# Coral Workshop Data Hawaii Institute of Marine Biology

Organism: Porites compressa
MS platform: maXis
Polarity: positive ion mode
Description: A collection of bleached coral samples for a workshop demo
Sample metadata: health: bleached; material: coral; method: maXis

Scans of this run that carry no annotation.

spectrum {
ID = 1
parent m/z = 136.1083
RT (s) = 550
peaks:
[92.0506,113]
[94.0650,27]
[94.0901,129]
[105.0604,77]
[106.0648,354]
[107.0670,91]
[109.0697,113]
[118.0660,113]
[119.0734,74]
[120.0810,724]
[121.0892,999]
[122.0933,101]
[123.0953,104]
[133.0892,79]
[134.0985,186]
[136.1116,389]
}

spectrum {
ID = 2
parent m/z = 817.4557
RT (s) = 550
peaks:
[90.9735,471]
[158.9639,650]
[226.9555,999]
[242.9286,371]
[243.9433,371]
[322.8800,400]
[336.9340,699]
[357.0127,350]
[362.9182,286]
[379.9119,278]
[387.1808,300]
[411.9053,378]
[430.9963,336]
[432.2822,314]
[435.9062,421]
[460.8472,286]
[476.0823,293]
[477.2903,314]
[515.2653,471]
[543.2950,400]
[569.7895,343]
[582.3231,328]
[602.2141,300]
[663.7527,421]
[677.4304,300]
[755.5775,328]
[760.8218,336]
[814.6812,307]
}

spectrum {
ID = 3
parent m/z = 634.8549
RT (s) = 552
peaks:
[105.0747,93]
[123.0380,70]
[158.9661,477]
[200.9539,75]
[207.1369,91]
[211.1403,93]
[226.9531,999]
[227.9603,195]
[263.1245,109]
[265.1038,103]
[294.9407,72]
[294.9906,83]
[295.1103,141]
[295.1547,91]
[298.0234,135]
[301.2203,81]
[303.1507,133]
[315.9091,99]
[348.9107,81]
[362.9207,101]
[381.2982,95]
[393.2746,79]
[432.8246,79]
[434.8890,111]
[495.4295,93]
[543.3209,103]
[576.3453,105]
[598.4208,147]
}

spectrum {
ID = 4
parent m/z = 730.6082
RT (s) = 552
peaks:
[135.0023,80]
[175.9503,73]
[199.9142,86]
[265.9665,62]
[293.9183,79]
[320.8624,73]
[325.0904,86]
[337.9207,73]
[346.8951,60]
[349.2045,60]
[363.1117,103]
[371.1730,62]
[388.8471,77]
[390.2494,73]
[393.2998,999]
[393.9577,63]
[394.3036,302]
[395.2936,148]
[395.8323,63]
[423.9439,73]
[434.8849,65]
[456.8175,76]
[485.4119,67]
[519.8974,85]
[545.4011,82]
[662.8100,63]
[694.5115,79]
[728.5858,74]
}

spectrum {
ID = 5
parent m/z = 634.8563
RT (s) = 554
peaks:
[158.9655,402]
[164.1462,115]
[199.0259,131]
[226.9511,999]
[235.1282,175]
[263.1263,188]
[265.0971,140]
[265.1458,96]
[293.1577,106]
[303.9098,94]
[334.2137,170]
[339.1434,115]
[343.1133,115]
[349.1967,96]
[362.8574,115]
[378.9241,96]
[393.2992,266]
[394.2814,96]
[414.8428,110]
[422.9117,96]
[430.9094,96]
[445.3556,103]
[477.3336,110]
[495.3095,158]
[495.4241,131]
[548.7756,149]
[599.8086,92]
[631.3934,103]
}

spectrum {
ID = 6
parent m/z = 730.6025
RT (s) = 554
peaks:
[158.9607,205]
[169.0861,163]
[181.0900,119]
[184.0669,119]
[226.9523,143]
[228.9500,117]
[259.9187,112]
[265.9662,90]
[276.1361,150]
[294.9391,88]
[320.2604,112]
[320.8697,97]
[360.3483,143]
[363.2707,112]
[372.7387,132]
[393.2948,999]
[393.8729,95]
[394.3009,519]
[395.3051,117]
[415.8528,106]
[456.8444,92]
[486.8507,121]
[503.7831,130]
[527.1965,86]
[557.8574,106]
[557.8950,139]
[578.7554,108]
[727.4468,97]
}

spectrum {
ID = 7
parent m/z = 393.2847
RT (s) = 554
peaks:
[90.9773,61]
[109.1030,114]
[149.0231,999]
[150.0255,92]
[151.0267,86]
[158.9658,126]
[159.0938,94]
[175.9977,77]
[183.0639,77]
[189.0495,86]
[190.0523,71]
[209.0776,73]
[213.0212,84]
[214.1206,65]
[217.0837,86]
[226.9519,77]
[282.1713,69]
[303.1125,94]
[308.2971,106]
[325.2122,90]
[335.1823,73]
[345.1772,79]
}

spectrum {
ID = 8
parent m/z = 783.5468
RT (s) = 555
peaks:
[129.9856,44]
[158.9633,37]
[159.9711,43]
[226.9487,57]
[245.1540,37]
[300.8852,30]
[308.8915,35]
[309.1994,43]
[375.9502,33]
[378.9283,39]
[393.2986,999]
[394.3041,82]
[395.2996,64]
[398.8749,30]
[413.2653,404]
[414.2728,117]
[414.3397,51]
[415.2719,43]
[417.3640,32]
[441.1072,30]
[446.8949,48]
[447.3488,32]
[498.9083,33]
[510.1103,30]
[514.8950,51]
[539.3109,38]
[650.8847,30]
[694.9362,33]
}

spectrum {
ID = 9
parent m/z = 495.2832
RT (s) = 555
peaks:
[135.0786,601]
[136.0077,150]
[137.0588,345]
[158.9648,999]
[184.8860,575]
[193.0851,354]
[218.1994,416]
[226.9513,486]
[235.0947,389]
[253.1707,141]
[281.1459,416]
[319.7834,301]
[376.2898,389]
[445.2256,477]
[456.2574,468]
[469.3108,230]
[493.3451,504]
}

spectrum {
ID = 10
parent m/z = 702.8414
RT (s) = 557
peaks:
[158.9625,123]
[197.0880,185]
[226.9525,999]
[227.9535,250]
[251.9375,146]
[294.9396,146]
[296.9458,143]
[318.9124,107]
[326.2003,180]
[340.2039,101]
[352.2347,115]
[362.9340,370]
[363.8784,143]
[363.9130,168]
[364.9345,121]
[404.9197,168]
[409.1516,126]
[414.2801,166]
[430.8439,118]
[430.9109,283]
[430.9761,143]
[436.8920,194]
[439.9172,109]
[456.8192,129]
[581.8100,140]
[589.1729,210]
[627.5893,123]
[700.5828,112]
}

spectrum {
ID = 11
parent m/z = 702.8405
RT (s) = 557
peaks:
[134.0859,132]
[158.9671,125]
[168.1404,110]
[169.0448,113]
[226.9511,999]
[227.9556,101]
[265.9536,146]
[277.9318,89]
[294.9453,182]
[296.9286,139]
[362.9260,331]
[364.9382,103]
[365.0523,132]
[368.2304,89]
[393.8393,134]
[394.2971,144]
[430.9143,254]
[431.1495,91]
[433.7983,120]
[450.3089,101]
[451.3949,132]
[488.8909,105]
[498.9086,120]
[551.1891,96]
[567.8961,96]
[572.8439,89]
[573.8637,93]
[700.4902,93]
}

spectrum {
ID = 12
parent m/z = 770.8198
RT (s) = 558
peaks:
[123.0446,137]
[158.9649,330]
[226.9514,999]
[227.9546,137]
[230.8664,86]
[243.9404,109]
[258.0773,147]
[270.9850,99]
[294.9428,369]
[336.9228,158]
[356.9077,104]
[360.8438,107]
[362.9294,546]
[363.9314,170]
[397.1679,112]
[413.2729,112]
[413.8548,107]
[430.9076,155]
[430.9966,92]
[466.8440,112]
[498.8953,114]
[543.3025,104]
[568.4416,94]
[591.8085,92]
[662.8153,145]
[694.4173,99]
[709.8314,160]
[768.5712,130]
}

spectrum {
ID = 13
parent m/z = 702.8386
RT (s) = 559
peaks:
[158.9644,237]
[182.8996,96]
[202.9051,80]
[226.9513,999]
[227.9573,84]
[228.9530,84]
[243.9433,88]
[267.2693,98]
[284.9157,109]
[294.9327,170]
[306.9043,94]
[309.9906,119]
[349.1410,80]
[352.8807,77]
[362.9284,522]
[364.2500,113]
[364.9378,84]
[430.2858,84]
[437.8487,86]
[461.2487,84]
[462.8615,77]
[479.2225,90]
[498.8858,111]
[533.2961,90]
[599.8524,88]
[637.4084,77]
[637.6095,105]
[666.8171,78]
}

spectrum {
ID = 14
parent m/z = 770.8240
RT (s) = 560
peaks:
[158.9658,140]
[184.0696,156]
[226.9514,999]
[226.9939,142]
[227.9634,145]
[238.9461,156]
[270.9783,287]
[276.9272,164]
[277.1823,110]
[294.9355,241]
[321.8545,178]
[330.9003,159]
[362.9285,608]
[363.9312,123]
[366.9023,131]
[381.2980,115]
[399.2128,107]
[413.2648,192]
[427.9032,134]
[427.9525,123]
[430.9105,370]
[495.2610,107]
[498.9007,219]
[500.8884,115]
[560.6484,112]
[600.8182,120]
[650.8898,126]
[767.5944,129]
}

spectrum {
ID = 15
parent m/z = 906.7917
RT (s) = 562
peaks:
[158.9664,361]
[226.9509,430]
[227.9486,126]
[362.9260,999]
[389.3380,175]
[417.1814,114]
[430.9133,373]
[431.9240,132]
[437.1748,102]
[437.3787,160]
[457.8320,105]
[498.9053,280]
[499.8871,160]
[500.8175,99]
[500.9467,129]
[505.8942,162]
[566.8343,187]
[566.8778,187]
[567.8867,153]
[569.8232,120]
[634.9045,153]
[635.8576,153]
[678.8873,132]
[702.8655,160]
[726.7768,105]
[760.8445,123]
[838.8258,129]
[858.7537,135]
}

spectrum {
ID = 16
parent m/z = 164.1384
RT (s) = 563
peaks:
[91.0608,121]
[106.0603,81]
[107.0608,79]
[116.0515,76]
[118.0648,101]
[119.0594,94]
[120.0813,254]
[120.1041,45]
[121.0856,96]
[124.0865,88]
[131.0633,45]
[132.0791,62]
[132.0952,91]
[133.0880,72]
[134.0977,489]
[134.8358,27]
[134.9652,47]
[135.1044,999]
[136.1121,145]
[138.1022,74]
[148.1095,106]
[149.1201,268]
[164.1412,158]
}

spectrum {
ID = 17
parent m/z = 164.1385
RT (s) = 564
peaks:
[91.0514,73]
[93.0487,90]
[102.0429,84]
[104.0308,85]
[106.9044,60]
[107.0753,57]
[108.0808,75]
[120.0809,269]
[121.0876,62]
[122.0897,94]
[132.0701,69]
[133.0761,76]
[134.0975,477]
[135.1046,999]
[136.1081,109]
[146.0965,95]
[148.1151,160]
[148.1532,26]
[149.1196,257]
[150.1241,67]
[164.1401,204]
}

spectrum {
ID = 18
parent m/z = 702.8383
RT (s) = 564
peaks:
[158.9636,91]
[200.1000,77]
[200.9511,98]
[207.9139,82]
[209.0374,64]
[226.9517,999]
[294.9466,75]
[309.1960,105]
[316.1532,87]
[334.1666,78]
[362.9257,385]
[366.3538,84]
[393.2983,62]
[430.9102,176]
[442.8396,73]
[456.8487,78]
[459.2211,57]
[519.8566,59]
[530.2309,64]
[536.7952,69]
[554.8394,73]
[607.1326,62]
[639.5160,94]
[654.8462,68]
[699.4398,73]
[699.6872,107]
[700.4507,78]
[700.5403,75]
}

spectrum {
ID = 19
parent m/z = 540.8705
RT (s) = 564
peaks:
[130.9950,82]
[135.0023,131]
[171.9788,77]
[193.0934,136]
[200.9527,999]
[201.9539,107]
[224.0439,117]
[225.0134,134]
[226.9569,136]
[243.9528,119]
[250.2596,117]
[252.8732,99]
[253.8806,112]
[261.1974,99]
[267.0744,151]
[270.9817,139]
[271.0898,119]
[309.1260,74]
[312.8990,174]
[336.9227,104]
[368.1310,102]
[409.8361,117]
[479.4146,84]
[497.2917,134]
[538.2758,114]
[538.6134,124]
[539.2510,89]
[539.3157,79]
}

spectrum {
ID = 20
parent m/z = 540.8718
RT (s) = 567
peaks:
[128.9593,110]
[140.9631,124]
[198.0163,164]
[200.9531,999]
[201.9564,113]
[221.1518,116]
[226.9457,248]
[252.8792,183]
[265.9596,113]
[268.1093,113]
[271.9026,93]
[285.1810,96]
[310.9583,119]
[311.1584,144]
[336.9258,133]
[337.1999,113]
[367.1727,192]
[378.9230,116]
[383.3211,96]
[393.3135,150]
[393.9492,87]
[424.9848,93]
[479.2353,85]
[483.2650,133]
[511.3556,85]
[537.6708,127]
[539.1948,90]
[539.2825,82]
}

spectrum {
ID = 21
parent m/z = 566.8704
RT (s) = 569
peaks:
[106.9515,86]
[107.9686,80]
[135.0043,118]
[158.9654,460]
[184.8884,57]
[207.0964,93]
[226.8646,84]
[226.9508,999]
[227.9538,103]
[229.7605,71]
[231.1079,96]
[232.9085,84]
[236.1330,68]
[257.1185,77]
[280.2618,77]
[309.3318,61]
[327.0518,66]
[366.8903,96]
[368.8905,75]
[420.2101,66]
[449.3750,114]
[474.7321,61]
[493.3973,68]
[501.1771,55]
[519.5696,100]
[530.4315,78]
[544.7960,78]
[564.2677,66]
}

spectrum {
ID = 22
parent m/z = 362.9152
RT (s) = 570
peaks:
[90.9754,331]
[107.0875,359]
[158.9637,999]
[182.8996,225]
[185.0131,338]
[226.9522,626]
[242.0570,345]
[250.1146,450]
[252.1298,366]
[268.3017,274]
[303.1401,296]
[325.3736,267]
[361.1950,296]
[361.2366,211]
}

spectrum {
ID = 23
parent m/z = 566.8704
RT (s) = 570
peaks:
[137.0960,133]
[158.9668,380]
[174.9563,57]
[201.1626,70]
[211.0997,83]
[221.1460,76]
[226.9517,999]
[227.9570,63]
[231.9106,83]
[242.9341,66]
[276.9271,100]
[294.9391,205]
[313.3318,70]
[339.1617,105]
[345.1622,65]
[415.1509,61]
[419.2036,90]
[422.8829,70]
[428.1171,107]
[434.8983,81]
[437.1243,81]
[528.4905,76]
[532.3589,81]
[542.7778,112]
[563.3894,61]
[564.3798,77]
[564.6041,59]
[565.2758,85]
}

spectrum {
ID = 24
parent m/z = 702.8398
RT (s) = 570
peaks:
[158.9646,84]
[192.0797,68]
[226.9511,999]
[227.9576,101]
[231.0658,75]
[263.1920,72]
[294.9433,222]
[329.2044,72]
[334.8871,93]
[336.9151,77]
[362.8535,91]
[362.9272,177]
[363.9272,73]
[376.2086,72]
[387.9094,80]
[430.9125,255]
[447.9086,79]
[456.8254,73]
[488.8771,73]
[513.3109,80]
[541.8092,70]
[586.8701,73]
[602.5118,66]
[634.4424,84]
[634.8936,82]
[656.3489,94]
[690.7451,86]
[700.5608,79]
}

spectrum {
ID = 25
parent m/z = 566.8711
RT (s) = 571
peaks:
[158.9671,339]
[174.9538,78]
[223.0235,80]
[223.0919,71]
[226.9523,999]
[227.9560,78]
[248.2079,54]
[252.8985,74]
[291.1950,62]
[294.8709,48]
[294.9413,90]
[307.1730,69]
[362.8538,95]
[364.8848,55]
[378.7841,45]
[381.1621,64]
[385.1824,88]
[475.2751,47]
[481.8229,52]
[489.4937,64]
[507.8161,57]
[508.8481,71]
[531.2853,52]
[531.4734,59]
[564.3254,67]
[564.3822,67]
[565.3093,102]
[565.3424,92]
}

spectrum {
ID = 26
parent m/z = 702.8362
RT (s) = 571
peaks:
[200.9511,145]
[226.9524,613]
[270.9816,182]
[294.9353,299]
[295.9518,192]
[362.9310,565]
[363.9302,283]
[364.9305,166]
[381.2942,110]
[401.1518,119]
[430.9172,999]
[431.9183,97]
[432.9073,119]
[432.9363,104]
[448.9414,173]
[476.9383,141]
[481.7967,135]
[488.8863,113]
[498.8994,471]
[499.8779,113]
[500.9063,138]
[518.1517,198]
[566.8868,302]
[582.8806,116]
[592.2827,166]
[676.0276,126]
[699.4608,110]
[699.5713,119]
}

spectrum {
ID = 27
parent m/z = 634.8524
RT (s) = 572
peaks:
[158.9629,204]
[211.0940,109]
[226.9540,999]
[228.9592,77]
[247.9101,90]
[249.1557,106]
[279.1373,93]
[294.9387,72]
[297.0313,95]
[357.1482,79]
[362.9394,83]
[364.8886,83]
[366.9006,70]
[371.1767,83]
[373.1271,83]
[393.2864,72]
[435.9146,81]
[469.3670,100]
[501.3384,76]
[565.2998,86]
[565.3844,74]
[573.4773,88]
[583.9044,113]
[606.8040,123]
[619.3994,88]
[631.5187,145]
[632.4793,118]
[632.6245,72]
}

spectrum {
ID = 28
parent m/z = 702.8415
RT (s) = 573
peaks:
[90.9754,161]
[174.9353,87]
[226.9515,999]
[227.9585,161]
[228.9561,155]
[230.9268,109]
[231.9259,89]
[265.1297,119]
[270.9882,89]
[280.8924,91]
[294.9377,338]
[296.8838,113]
[328.9014,91]
[333.1814,127]
[362.9279,222]
[410.8882,85]
[413.2596,99]
[430.9181,201]
[431.9141,133]
[475.3879,123]
[512.2837,91]
[542.8895,101]
[561.5348,103]
[593.1839,83]
[594.8671,101]
[614.2687,95]
[640.5580,93]
[645.4077,113]
}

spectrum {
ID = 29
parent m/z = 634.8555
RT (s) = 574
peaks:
[158.9653,186]
[158.9858,72]
[165.9282,47]
[177.0898,85]
[192.0659,51]
[204.1174,60]
[226.9518,999]
[227.9664,64]
[264.1194,127]
[290.9063,52]
[294.9401,127]
[317.9105,51]
[327.1747,60]
[350.1643,97]
[352.9144,51]
[362.9222,133]
[364.9340,75]
[430.8433,59]
[439.1031,51]
[489.3349,56]
[512.8557,76]
[541.7908,65]
[569.4426,59]
[573.4960,64]
[573.8679,75]
[631.4434,56]
[632.4339,57]
[633.1198,57]
}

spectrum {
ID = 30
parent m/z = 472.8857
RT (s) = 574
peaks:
[135.0045,250]
[158.9686,697]
[200.9520,999]
[211.0881,322]
[247.9194,348]
[252.8572,145]
[277.1424,256]
[291.1847,184]
[312.8776,112]
[401.3070,329]
[469.3753,335]
[471.3269,315]
[471.3661,302]
}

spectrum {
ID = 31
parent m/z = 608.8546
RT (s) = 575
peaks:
[129.9880,61]
[135.0013,136]
[144.9275,65]
[157.0797,62]
[184.9024,98]
[192.0745,62]
[200.9537,999]
[226.9513,66]
[243.9561,60]
[247.1276,60]
[262.9116,67]
[268.9418,71]
[270.9786,64]
[285.2422,57]
[299.9335,59]
[327.8487,83]
[336.9231,106]
[369.2013,67]
[376.2941,84]
[404.9142,67]
[474.3910,61]
[503.4132,66]
[504.2709,62]
[539.4086,69]
[541.3285,60]
[567.4696,66]
[606.4016,87]
[606.4288,85]
}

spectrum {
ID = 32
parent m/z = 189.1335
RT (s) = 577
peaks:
[92.0456,121]
[102.9559,112]
[121.9698,109]
[134.0961,999]
[135.1067,95]
[149.1201,725]
[159.0967,102]
[160.0923,72]
[160.1175,118]
[173.1058,112]
[174.1128,114]
[189.1347,53]
}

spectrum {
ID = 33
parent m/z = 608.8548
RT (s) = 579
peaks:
[129.9948,83]
[135.0001,88]
[195.0648,97]
[200.9531,999]
[201.9568,111]
[205.1996,95]
[221.1227,84]
[226.9575,84]
[235.1285,99]
[243.9405,83]
[253.1615,113]
[253.8776,90]
[256.1659,106]
[268.9408,158]
[273.0070,122]
[285.0640,86]
[295.1104,90]
[298.9141,88]
[336.9254,147]
[337.9611,108]
[345.2367,128]
[361.9448,99]
[362.9223,81]
[446.9031,90]
[593.0245,84]
[606.4064,167]
[606.9222,111]
[607.3194,99]
}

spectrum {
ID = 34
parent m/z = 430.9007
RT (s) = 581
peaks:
[90.9762,97]
[123.0798,112]
[158.9648,999]
[159.9690,236]
[161.9810,41]
[178.0976,128]
[202.0471,119]
[226.9512,634]
[227.9604,97]
[261.1072,125]
[293.1646,119]
[300.0779,93]
[300.2020,48]
[311.2897,255]
[312.3041,41]
[319.1004,91]
[325.1188,93]
[339.1728,87]
[393.3059,89]
[428.4302,99]
[429.1307,41]
[429.2503,106]
[429.2915,95]
[429.3204,184]
}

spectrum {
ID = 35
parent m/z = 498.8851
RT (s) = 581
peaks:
[90.9754,348]
[132.9888,97]
[144.9297,74]
[158.9644,999]
[159.9736,66]
[160.9290,62]
[174.1097,119]
[178.0578,107]
[178.9538,78]
[181.0900,87]
[226.9539,925]
[226.9819,95]
[227.1258,43]
[227.9634,82]
[229.0012,78]
[231.9531,130]
[233.0334,78]
[309.8506,74]
[310.9129,68]
[314.0792,56]
[352.9107,64]
[357.2308,60]
[366.8908,82]
[388.3447,101]
[482.7974,113]
[496.2933,54]
[496.3333,124]
[497.2603,194]
}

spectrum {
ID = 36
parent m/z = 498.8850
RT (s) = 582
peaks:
[90.9792,117]
[124.0488,96]
[139.0793,137]
[140.9562,53]
[158.9647,999]
[164.9377,88]
[182.8943,35]
[205.0911,67]
[214.9713,54]
[226.9520,846]
[227.1499,47]
[227.2278,35]
[228.1588,35]
[228.9531,63]
[230.9298,103]
[252.8837,100]
[300.8817,74]
[304.9899,77]
[351.1782,65]
[362.3459,84]
[367.1273,95]
[370.8968,79]
[384.7645,67]
[411.2432,67]
[418.8249,60]
[437.2743,84]
[482.4259,47]
[497.2693,60]
}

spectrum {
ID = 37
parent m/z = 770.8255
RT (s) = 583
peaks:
[98.9169,133]
[123.0799,96]
[135.0531,157]
[156.9523,120]
[158.9668,262]
[226.1821,100]
[226.9512,999]
[227.9514,129]
[247.0898,98]
[249.1525,102]
[294.9398,216]
[295.9381,102]
[299.0308,105]
[362.9285,500]
[363.9312,111]
[364.9341,120]
[382.2935,100]
[430.8311,96]
[430.9185,563]
[431.9140,102]
[462.8874,120]
[498.9080,253]
[501.0933,102]
[516.8975,96]
[524.9464,111]
[659.4324,94]
[694.3434,135]
[717.8919,116]
}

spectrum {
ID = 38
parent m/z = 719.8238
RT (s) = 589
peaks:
[174.9562,135]
[200.9511,166]
[226.9526,999]
[228.9559,154]
[243.9367,273]
[249.9320,157]
[276.9601,148]
[311.9348,377]
[361.1911,148]
[362.9308,217]
[363.2478,173]
[365.1354,166]
[379.9190,157]
[380.9520,135]
[381.2861,141]
[430.8969,135]
[430.9258,452]
[433.2963,179]
[446.8031,166]
[448.9325,232]
[457.2566,229]
[515.8118,173]
[559.9084,226]
[574.8406,141]
[624.8093,160]
[662.8092,166]
[682.6093,151]
[708.7968,148]
}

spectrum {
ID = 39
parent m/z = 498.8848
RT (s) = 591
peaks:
[90.9744,119]
[91.9787,61]
[112.9574,64]
[156.0960,65]
[158.9654,999]
[159.9689,62]
[160.9773,63]
[161.1617,68]
[162.9986,70]
[184.8836,76]
[224.9301,57]
[226.9528,463]
[230.9287,56]
[231.9323,52]
[250.8963,57]
[267.1430,71]
[270.9296,54]
[294.2293,54]
[298.9109,62]
[388.8477,79]
[397.2397,71]
[425.3307,52]
[454.8395,63]
[455.3280,56]
[466.2899,56]
[495.8333,64]
[496.3342,53]
[497.3290,65]
}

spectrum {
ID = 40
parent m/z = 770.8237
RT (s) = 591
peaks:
[158.9631,303]
[226.9534,999]
[227.9593,86]
[228.9535,71]
[270.9825,87]
[286.1337,70]
[293.9869,86]
[294.9359,287]
[299.0073,93]
[362.8582,68]
[362.9303,539]
[363.9622,89]
[378.9047,103]
[381.1982,71]
[404.9240,84]
[413.2724,107]
[415.8902,80]
[418.8664,80]
[430.8401,70]
[430.9128,330]
[494.8500,71]
[497.8651,73]
[498.8940,146]
[629.8354,89]
[637.3245,87]
[646.3394,82]
[663.2977,96]
[670.4672,103]
}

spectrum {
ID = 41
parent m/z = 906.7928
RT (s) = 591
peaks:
[129.9858,186]
[158.9685,193]
[174.9330,200]
[226.9526,413]
[254.1062,146]
[265.9733,256]
[269.0396,140]
[294.9413,180]
[312.9381,156]
[359.9072,186]
[362.9291,633]
[364.9234,190]
[374.8827,143]
[430.9172,999]
[431.0095,166]
[498.9105,363]
[499.9099,163]
[500.9071,163]
[566.9000,420]
[625.0348,160]
[634.8850,203]
[676.8620,183]
[702.8715,160]
[704.8884,166]
[775.6944,190]
[838.8439,170]
[886.8107,143]
[904.0989,173]
}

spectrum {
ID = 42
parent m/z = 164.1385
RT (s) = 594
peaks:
[93.0602,40]
[94.0651,47]
[106.0655,56]
[106.9044,46]
[119.0678,55]
[120.0806,202]
[121.0864,39]
[122.0884,38]
[122.1103,23]
[126.9697,31]
[131.0771,59]
[132.0809,43]
[133.0761,44]
[134.0974,395]
[135.1042,999]
[136.1061,120]
[137.1334,41]
[146.0893,114]
[148.1109,172]
[149.1196,95]
[150.0902,53]
[150.1213,44]
[155.1673,26]
}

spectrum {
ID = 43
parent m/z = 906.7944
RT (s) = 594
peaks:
[158.9635,211]
[200.9539,121]
[216.9255,125]
[226.9535,561]
[234.9148,130]
[254.9822,102]
[265.9632,121]
[268.0673,132]
[294.9530,123]
[297.9616,114]
[362.9272,355]
[367.1389,127]
[401.2156,111]
[430.9130,999]
[451.1411,114]
[464.8851,107]
[498.8972,195]
[537.3348,121]
[566.8907,250]
[567.8940,111]
[633.2004,104]
[634.8591,116]
[681.7784,100]
[730.3058,100]
[770.8956,100]
[793.3865,130]
[807.6833,130]
[845.8376,102]
}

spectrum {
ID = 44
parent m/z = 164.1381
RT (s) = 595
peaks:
[105.0624,90]
[106.0479,56]
[106.0664,171]
[107.0607,61]
[110.0779,68]
[117.0570,33]
[118.9656,26]
[119.0681,35]
[120.0802,148]
[121.0887,72]
[132.0676,46]
[134.0977,574]
[135.1035,999]
[136.1082,158]
[137.1087,60]
[146.0927,49]
[147.1013,42]
[148.1129,224]
[149.0045,36]
[149.1193,261]
[151.0913,35]
[164.1407,123]
}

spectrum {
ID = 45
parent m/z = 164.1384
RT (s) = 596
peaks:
[81.9872,111]
[106.0643,140]
[107.0707,99]
[110.0591,118]
[118.0659,101]
[119.9688,33]
[120.0808,281]
[121.0877,257]
[123.0555,74]
[131.0724,81]
[134.0963,999]
[135.0669,91]
[135.1048,888]
[135.1548,29]
[136.1061,303]
[143.0811,84]
[146.0940,84]
[148.1129,235]
[149.0993,31]
[149.1218,470]
[150.1212,91]
}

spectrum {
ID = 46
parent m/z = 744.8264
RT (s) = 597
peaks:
[158.9682,116]
[216.9253,101]
[226.9544,198]
[242.9247,107]
[251.0881,122]
[266.9700,107]
[333.9517,128]
[336.9082,186]
[336.9316,204]
[338.9748,101]
[362.9255,182]
[379.9311,99]
[404.9077,151]
[413.2715,103]
[427.2033,101]
[447.9337,97]
[464.9447,91]
[472.9019,999]
[499.9353,149]
[533.4385,101]
[540.8954,105]
[585.2657,95]
[608.8656,204]
[650.9046,105]
[718.8569,111]
[719.8712,101]
[741.6700,136]
[742.6514,97]
}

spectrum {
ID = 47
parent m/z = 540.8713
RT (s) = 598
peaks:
[132.9841,218]
[135.0032,261]
[158.9627,133]
[174.9510,95]
[200.9537,999]
[226.9526,261]
[243.9495,67]
[250.2563,124]
[254.2547,101]
[264.8542,133]
[265.9532,77]
[268.9378,88]
[270.9847,119]
[271.0273,90]
[306.2039,97]
[309.2027,142]
[310.9389,122]
[336.9187,153]
[336.9882,90]
[337.9314,74]
[343.2312,101]
[378.9194,92]
[382.2934,92]
[386.1906,70]
[451.2971,103]
[538.5945,117]
[539.1258,85]
[539.2922,85]
}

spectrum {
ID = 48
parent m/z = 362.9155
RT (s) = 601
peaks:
[148.1146,177]
[150.1244,174]
[158.9669,999]
[193.0852,241]
[226.9545,446]
[230.0548,184]
[335.1353,89]
[360.8401,71]
[361.1274,248]
[361.2712,347]
}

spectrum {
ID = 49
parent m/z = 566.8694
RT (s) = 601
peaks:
[90.9812,100]
[91.9806,53]
[107.0465,88]
[129.9902,55]
[140.9634,55]
[158.9651,425]
[184.9024,71]
[193.0880,70]
[226.9520,999]
[227.1741,52]
[227.9544,117]
[228.9654,73]
[243.9343,54]
[244.9455,65]
[296.9972,57]
[300.3093,60]
[310.3170,67]
[315.9092,54]
[331.0780,51]
[346.2099,53]
[381.1080,74]
[434.8934,66]
[473.8881,74]
[498.1444,51]
[526.8591,51]
[547.2388,63]
[563.3524,58]
[565.3571,55]
}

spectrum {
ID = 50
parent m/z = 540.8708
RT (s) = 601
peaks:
[129.9857,176]
[135.0013,184]
[158.9650,166]
[184.8916,106]
[193.0825,78]
[200.9534,999]
[200.9853,157]
[201.9558,78]
[202.9593,89]
[226.9497,97]
[270.8835,110]
[270.9753,89]
[281.1662,83]
[285.1816,93]
[294.8609,85]
[299.2962,74]
[320.8737,112]
[320.9046,66]
[326.9016,131]
[356.2426,87]
[368.8839,76]
[374.2122,91]
[403.2834,68]
[449.3213,93]
[497.3319,115]
[510.2816,125]
[539.2698,93]
[539.3576,79]
}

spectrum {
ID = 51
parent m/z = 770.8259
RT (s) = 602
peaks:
[158.9646,126]
[200.9572,86]
[215.1328,88]
[226.9517,999]
[227.0694,79]
[228.9687,78]
[291.1923,73]
[294.9407,240]
[352.8817,83]
[352.9079,75]
[359.1829,71]
[362.9273,775]
[363.9472,91]
[366.4536,76]
[394.8834,68]
[404.9190,92]
[409.1684,97]
[409.2730,99]
[427.9619,78]
[430.9119,569]
[458.0926,84]
[485.9172,73]
[498.8842,79]
[498.9317,131]
[501.1970,73]
[557.0460,70]
[581.3357,78]
[603.5301,75]
}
